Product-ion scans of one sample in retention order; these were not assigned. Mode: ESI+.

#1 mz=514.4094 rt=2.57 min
113.058 9
125.023 11
165.093 5
171.029 17
227.092 13
245.094 5
247.140 6
301.138 5
353.273 9
433.327 7
435.375 6
441.331 13
451.372 5
454.234 23
454.296 14
455.311 10
479.357 8
479.379 15
479.410 6
497.377 25
497.400 17
514.414 100

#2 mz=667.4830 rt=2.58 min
89.060 1
133.083 2
177.115 2
184.073 2
199.120 1
221.135 2
301.135 1
313.308 1
337.292 25
357.331 1
389.301 1
482.383 4
491.415 3
552.492 3
552.508 3
552.534 2
607.372 1
609.367 1
649.437 2
658.967 8
659.475 5
667.477 100

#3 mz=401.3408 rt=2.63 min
59.062 12
88.113 11
111.113 2
119.089 4
133.099 5
165.096 4
165.122 2
230.165 3
255.208 2
312.296 5
334.285 19
337.301 6
341.092 15
355.295 6
365.304 3
365.331 7
366.344 7
383.291 5
383.330 34
384.320 7
384.350 6
401.337 100

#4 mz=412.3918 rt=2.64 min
59.063 100
88.113 28
100.111 21
107.085 19
109.066 10
197.143 13
256.257 37
264.969 30
324.326 64
353.269 80
359.317 35
376.311 38
376.336 12
377.332 63
394.261 18
394.282 12
394.314 48
395.092 45
395.311 42
395.337 54
395.384 30
407.388 12

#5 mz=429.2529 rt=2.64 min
59.064 11
85.026 4
102.131 3
139.117 2
151.119 3
295.192 100
309.209 57
309.226 9
310.211 6
369.236 47
379.321 3
380.333 3
394.341 9
411.257 7
412.182 5
412.279 9
412.308 7
429.258 80

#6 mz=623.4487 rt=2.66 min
89.059 3
133.085 4
177.110 2
184.073 5
185.075 1
199.114 1
221.134 1
221.146 1
313.306 3
328.080 1
342.302 1
357.337 1
357.354 1
397.244 1
481.345 2
482.355 32
605.343 1
605.381 1
614.938 11
615.437 5
623.447 100

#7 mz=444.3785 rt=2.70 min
59.063 23
109.104 3
184.075 7
325.307 5
337.274 3
345.279 3
363.290 10
366.343 3
377.334 7
391.378 3
395.309 8
395.325 5
395.334 4
397.318 3
409.371 5
412.288 4
426.275 3
426.363 3
427.281 3
427.344 17
427.386 4
444.380 100

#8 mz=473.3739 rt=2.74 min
59.062 14
88.113 3
293.235 1
301.144 2
301.159 1
372.230 1
390.160 1
396.296 1
399.203 1
406.344 1
413.243 1
413.305 1
413.328 1
430.299 2
438.353 1
455.266 1
455.368 1
456.266 1
456.327 1
456.349 1
456.382 1
473.371 100

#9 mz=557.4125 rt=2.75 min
59.063 2
85.103 1
89.060 5
133.084 7
177.113 4
221.133 2
243.150 1
279.095 3
301.146 1
309.198 1
313.320 1
371.228 3
372.230 3
428.259 2
436.779 2
522.398 2
540.390 1
540.444 2
547.346 1
548.898 21
549.399 8
557.413 100

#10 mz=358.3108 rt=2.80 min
87.045 41
95.086 7
109.101 5
151.149 5
177.129 7
212.234 12
248.247 9
249.261 9
256.966 17
265.249 7
266.260 20
281.248 5
295.304 4
298.274 89
309.275 7
323.260 5
340.295 16
340.353 10
340.366 4
341.094 100
341.264 6
341.305 20

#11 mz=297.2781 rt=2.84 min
121.028 5
149.022 100
150.026 83
205.085 7
206.089 25
280.163 35
297.279 17

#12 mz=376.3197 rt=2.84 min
57.074 3
83.085 3
88.115 4
109.103 3
121.100 4
123.115 3
151.139 3
183.104 3
256.963 17
265.254 4
267.269 22
274.932 5
284.257 3
285.272 13
298.137 4
302.183 3
341.195 6
341.267 8
341.304 67
359.309 41
359.340 6
376.316 100

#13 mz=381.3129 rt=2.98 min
102.129 10
103.132 4
157.103 2
169.100 2
195.118 2
209.132 6
211.150 4
213.124 2
223.147 2
225.160 2
227.141 4
239.176 2
241.158 2
251.182 3
260.962 3
279.207 2
281.231 2
283.249 2
299.239 2
321.258 2
363.304 34
381.309 100

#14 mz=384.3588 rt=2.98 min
59.062 100
81.071 8
88.114 25
95.088 11
102.129 20
107.051 11
109.104 6
119.086 7
134.102 6
145.105 6
151.144 6
209.186 5
225.184 7
301.134 18
302.147 64
325.313 22
342.196 9
349.311 45
366.333 24
367.277 9
367.319 44
367.366 13

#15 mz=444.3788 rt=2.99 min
59.063 32
74.095 2
88.113 2
137.136 2
175.154 1
184.071 3
185.118 3
299.152 2
315.255 2
345.274 3
349.307 3
363.296 5
377.343 5
381.327 3
384.303 2
395.327 5
395.358 2
409.341 2
409.376 4
427.335 5
427.371 3
444.382 100

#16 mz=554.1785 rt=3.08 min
207.030 6
223.061 20
266.999 24
281.051 17
297.090 2
341.004 2
355.069 61
371.101 100
415.045 4
420.214 2
439.321 4
445.118 6
494.257 3
496.308 5
519.458 6
536.307 5
536.423 3
537.143 5
537.164 4
537.381 3
537.416 2
554.176 28

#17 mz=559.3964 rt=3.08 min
59.063 13
161.129 1
264.138 1
280.097 1
281.122 1
281.132 1
281.170 2
292.160 2
411.312 2
412.319 2
418.311 1
420.331 1
486.378 1
499.258 1
499.308 2
518.141 1
525.913 1
541.398 2
542.215 1
542.391 1
542.435 1
559.396 100

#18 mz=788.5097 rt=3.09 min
133.086 8
177.110 7
184.072 26
309.205 13
313.310 7
315.189 7
357.334 10
364.260 21
389.232 13
407.243 9
420.284 7
425.251 7
443.263 26
444.269 27
603.541 27
629.478 16
647.480 23
728.537 13
734.485 7
752.482 31
770.502 100
771.584 67

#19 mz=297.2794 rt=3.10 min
121.027 4
122.030 3
149.023 100
150.027 98
205.084 11
206.089 31
279.158 2
280.162 38
297.279 4

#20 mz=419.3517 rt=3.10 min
59.064 6
85.106 2
119.084 2
127.148 3
149.023 11
175.114 2
184.077 2
239.176 3
247.256 2
309.211 8
312.995 2
359.257 3
359.290 5
365.332 3
378.107 2
383.323 2
383.341 3
384.321 10
401.332 26
401.363 3
402.328 10
419.348 100

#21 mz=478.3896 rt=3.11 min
60.001 3
88.020 5
88.113 100
116.051 16
125.100 3
155.146 2
167.995 7
179.114 5
184.065 4
215.125 6
309.202 6
374.310 7
437.304 40
443.248 5
443.362 4
446.330 4
460.317 6
460.326 9
461.232 11

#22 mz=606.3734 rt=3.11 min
113.058 5
141.055 8
184.070 11
205.082 6
215.089 78
227.119 5
250.181 5
294.316 9
307.290 4
311.293 7
328.301 5
328.325 5
338.096 8
389.162 7
392.290 100
433.736 7
465.340 9
465.361 14
465.391 14
478.315 9
571.433 16
589.444 14

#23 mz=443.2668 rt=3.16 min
123.118 4
256.265 9
309.209 39
322.315 3
323.226 100
324.230 3
378.374 2
383.251 18
425.373 25
443.267 38

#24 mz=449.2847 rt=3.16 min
59.063 47
104.993 6
307.248 3
307.256 3
315.229 7
367.282 100
389.260 33
431.397 5
432.345 4
449.290 50

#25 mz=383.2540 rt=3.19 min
301.141 4
323.224 100
383.255 75

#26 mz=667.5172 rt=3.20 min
309.209 21
323.224 24
383.243 4
552.511 1
607.385 1
607.494 23
649.428 1
649.516 1
665.414 1
667.520 100

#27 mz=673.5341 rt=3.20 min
329.242 100
367.281 16
389.264 5
613.506 5
638.456 2
673.531 79

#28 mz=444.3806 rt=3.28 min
59.063 32
88.116 1
102.127 1
137.096 1
184.076 1
185.116 2
297.251 2
310.222 1
323.227 10
324.229 23
335.298 4
363.297 5
363.328 1
384.259 5
384.282 1
395.307 4
409.361 6
409.391 1
426.370 2
427.363 5
427.396 1
444.378 100

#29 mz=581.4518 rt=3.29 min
59.062 13
184.073 1
301.140 16
302.145 26
303.146 15
303.167 1
303.188 2
392.296 1
440.340 1
461.223 1
521.276 3
523.328 1
546.418 2
549.458 1
563.382 2
563.419 1
563.454 1
563.496 2
564.314 1
579.537 1
581.450 100

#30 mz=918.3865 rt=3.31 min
767.288 6
783.284 3
807.316 22
901.363 100
918.382 26

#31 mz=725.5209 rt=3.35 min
89.062 1
133.085 2
177.110 1
184.074 1
265.167 1
301.142 1
335.127 16
341.351 1
353.224 1
385.364 2
392.280 2
409.305 1
413.267 10
414.293 1
505.382 2
505.414 1
665.531 1
707.468 1
708.428 1
717.006 6
717.528 1
725.520 100

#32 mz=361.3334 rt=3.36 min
59.066 15
105.031 27
106.039 11
111.046 8
119.094 10
136.115 9
163.076 78
164.077 59
181.081 7
240.986 28
256.998 12
269.310 18
301.045 19
301.138 100
301.153 26
302.149 33
343.204 7
343.292 20
344.157 22
344.173 7
344.324 7
361.334 34

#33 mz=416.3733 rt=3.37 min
88.114 9
111.048 10
129.052 15
175.016 11
184.065 9
211.213 31
299.153 8
304.162 13
316.307 23
335.289 12
356.247 9
363.300 23
363.326 8
363.359 8
371.316 17
381.333 100
381.361 9
398.344 65
399.248 8
399.270 9
399.332 94
399.356 24

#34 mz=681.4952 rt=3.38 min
89.062 2
113.135 1
133.087 3
177.111 3
221.142 2
265.161 1
291.164 1
341.346 2
385.376 1
397.240 1
546.839 2
561.341 1
603.389 2
608.380 1
621.398 2
646.481 4
663.454 2
664.452 2
672.978 13
673.479 4
679.314 1
681.494 100

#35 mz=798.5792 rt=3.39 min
113.133 2
136.044 4
149.023 15
167.033 6
184.072 6
261.147 3
279.158 8
391.284 100
408.293 78
417.266 3
621.478 2
639.475 2
657.468 2
780.488 6
780.529 15

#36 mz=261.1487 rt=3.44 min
59.060 5
98.976 100
99.979 28
140.002 38
140.964 8
141.011 11
141.040 8
158.996 22
159.023 16
159.039 24
160.000 18
160.019 12
160.038 30
201.098 20
220.100 19
226.186 19
244.158 15

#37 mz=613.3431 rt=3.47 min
59.062 14
88.109 2
165.096 4
301.134 4
301.146 8
335.124 100
335.343 6
413.271 11
578.446 4
596.443 8
613.352 29

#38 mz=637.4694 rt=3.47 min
85.104 1
89.061 3
133.085 4
155.103 1
177.109 4
221.139 2
265.165 1
309.196 1
341.337 2
353.222 2
385.365 2
496.375 1
496.399 1
502.814 1
503.326 1
577.340 1
620.441 1
628.956 15
629.459 6
635.372 2
635.938 1
637.465 100

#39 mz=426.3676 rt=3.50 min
59.063 40
95.089 1
97.066 1
123.120 3
133.104 2
149.132 1
151.155 4
191.179 1
197.165 2
317.274 3
367.352 3
373.339 4
391.165 2
391.345 6
391.363 13
394.344 7
408.360 2
409.364 22
409.394 2
426.371 100

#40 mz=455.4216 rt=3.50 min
59.062 4
88.113 37
301.153 3
397.289 2
413.267 9
414.271 100
455.419 37

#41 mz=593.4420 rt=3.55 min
89.061 3
133.086 5
177.112 4
199.123 1
221.139 2
243.154 1
265.165 1
297.312 1
309.190 1
341.344 2
353.215 1
355.795 1
385.367 1
397.248 1
450.273 1
458.789 2
535.362 1
576.429 1
584.928 18
585.434 6
591.350 1
593.441 100

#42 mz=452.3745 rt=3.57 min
59.063 5
95.086 2
119.087 2
121.101 4
131.085 3
133.102 3
135.119 3
147.117 3
205.195 2
213.163 2
217.194 2
239.148 8
259.208 2
325.288 5
343.300 41
351.252 3
361.317 2
399.323 3
399.344 2
417.336 17
435.347 100
452.378 60

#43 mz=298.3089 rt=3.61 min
85.043 1
102.090 1
102.128 1
130.934 1
136.920 1
149.022 10
150.026 12
151.028 15
155.080 1
186.999 1
196.919 2
197.092 1
197.133 1
205.086 1
206.088 2
207.089 4
239.157 1
243.077 1
256.163 1
256.965 2
281.164 8
298.310 100

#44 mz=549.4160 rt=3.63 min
85.101 1
89.061 4
133.086 7
177.112 4
199.125 1
204.980 1
221.135 2
265.163 2
309.191 2
317.110 3
341.340 2
385.377 1
406.250 2
414.759 2
459.277 1
489.252 8
517.426 1
532.394 2
540.902 29
541.401 8
547.337 2
549.413 100

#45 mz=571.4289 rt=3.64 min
59.062 2
89.059 3
133.084 5
177.112 3
199.128 1
221.136 2
243.145 1
265.163 1
383.327 1
399.328 1
413.265 10
428.758 1
436.773 2
453.374 1
513.282 1
554.387 1
554.430 2
554.899 1
562.917 17
563.415 4
563.435 1
571.431 100

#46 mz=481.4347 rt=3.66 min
59.064 9
88.113 100
89.114 20
167.998 34
301.131 22
385.302 9
413.264 34
413.287 19
419.421 3
421.279 3
423.311 31
423.330 65
431.384 30
440.323 53
445.405 5
446.301 10
463.240 10
463.266 7
463.378 17
463.424 3
463.441 10

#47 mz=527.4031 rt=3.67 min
59.063 2
85.101 1
89.061 5
133.085 9
155.097 2
177.113 4
199.122 1
221.138 3
243.148 3
309.184 3
353.214 1
384.236 5
397.233 2
459.277 1
503.293 1
503.317 2
510.376 5
510.406 1
518.860 2
518.889 39
519.386 7
527.402 100

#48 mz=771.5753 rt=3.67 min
169.101 2
184.072 8
301.146 3
365.267 3
381.289 6
390.241 2
407.242 5
408.249 9
413.266 100
612.460 2
612.487 2
630.484 5
753.485 4
753.518 13
753.554 3
771.579 25

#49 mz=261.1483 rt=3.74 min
98.975 100
99.979 23
140.001 14
141.038 14
158.998 27
159.022 8
159.031 52
159.999 12
160.038 15
177.066 8
201.028 13
201.059 32
220.059 14
222.804 14
222.915 14
227.195 23
244.202 5
261.151 7

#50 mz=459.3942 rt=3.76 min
55.057 2
59.062 46
69.047 43
88.115 14
149.022 4
169.117 3
282.284 7
301.140 39
381.313 4
399.263 18
399.301 6
399.338 9
424.344 2
441.361 4
441.370 11
442.341 5
442.367 6
459.390 100

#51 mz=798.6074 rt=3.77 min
149.023 19
167.033 7
184.073 9
261.146 3
279.157 8
390.278 2
391.284 100
407.244 4
408.310 4
639.499 6
657.509 6
762.506 4
780.518 31

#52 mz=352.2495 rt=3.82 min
59.066 3
74.098 100
101.105 3
149.025 12
274.921 4
310.164 7
324.317 5
335.281 8
352.251 54

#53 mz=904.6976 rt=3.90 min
768.292 2
769.294 6
809.330 5
887.373 100
888.379 16
904.689 32

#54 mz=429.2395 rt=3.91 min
59.063 9
60.079 1
73.052 1
88.113 3
102.126 1
137.094 1
184.076 9
309.054 3
309.183 1
394.360 3
394.377 3
411.350 1
411.372 1
412.328 1
412.349 9
412.392 2
429.241 100

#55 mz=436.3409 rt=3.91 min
71.087 3
75.045 3
113.132 4
149.023 35
149.080 5
167.032 10
167.091 5
184.076 2
261.146 6
279.153 7
279.173 2
365.322 4
376.290 2
377.125 6
383.332 10
391.285 58
401.304 4
401.336 5
401.365 2
419.374 82
436.343 100

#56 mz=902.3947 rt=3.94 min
649.211 5
689.242 6
729.275 2
767.288 14
807.320 12
882.539 2
885.366 100
886.364 22
887.325 4
902.393 13

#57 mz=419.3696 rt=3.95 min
57.077 4
105.078 6
143.090 5
149.024 19
157.102 13
159.118 11
167.031 5
193.188 5
203.182 5
211.151 6
219.220 4
225.174 4
227.177 5
275.167 4
336.164 12
355.330 6
365.321 68
383.331 100
384.312 7
384.334 7
401.348 29
402.343 13

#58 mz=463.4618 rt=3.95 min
58.070 1
109.099 1
123.120 1
278.125 1
307.303 2
324.325 2
324.344 1
342.017 1
385.331 2
390.375 10
403.304 1
422.314 3
428.379 1
445.379 3
445.425 1
446.391 3
446.428 3
461.839 1
463.460 100

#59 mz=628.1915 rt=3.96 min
207.032 15
223.062 25
241.071 5
266.997 26
268.981 3
281.047 16
297.077 9
341.018 20
350.342 5
355.070 96
355.206 10
369.917 4
371.101 100
429.091 22
445.124 31
445.160 5
453.355 10
453.387 5
481.404 8
593.147 9
611.179 6
628.193 80

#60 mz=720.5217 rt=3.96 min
91.052 1
149.023 4
167.032 1
184.074 26
205.087 4
313.142 12
330.171 4
331.208 1
391.282 12
441.353 1
494.329 1
561.448 2
579.427 3
579.533 1
605.545 8
605.568 7
702.426 1
702.456 1
702.473 1
703.502 1
703.518 1
720.521 100

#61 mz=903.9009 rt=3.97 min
690.249 2
768.295 6
769.299 7
808.328 4
809.330 5
885.371 8
886.373 50
887.375 100
888.376 6
903.901 3

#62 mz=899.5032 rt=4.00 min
184.073 18
386.282 3
573.480 6
639.490 32
839.493 4
839.581 7
841.603 5
881.466 6
881.517 11
881.579 17
881.606 5
881.633 7
882.501 11
885.363 6
886.374 11
890.387 8
891.372 100
892.333 4
892.367 11
892.416 6
893.413 4
899.515 50

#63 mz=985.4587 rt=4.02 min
59.062 1
101.071 2
101.108 12
768.316 1
885.368 7
886.372 5
944.316 1
985.469 100

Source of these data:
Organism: Mus musculus
Method: QTOF positive mode
Material: macrophages
Genotype: wild type
Study: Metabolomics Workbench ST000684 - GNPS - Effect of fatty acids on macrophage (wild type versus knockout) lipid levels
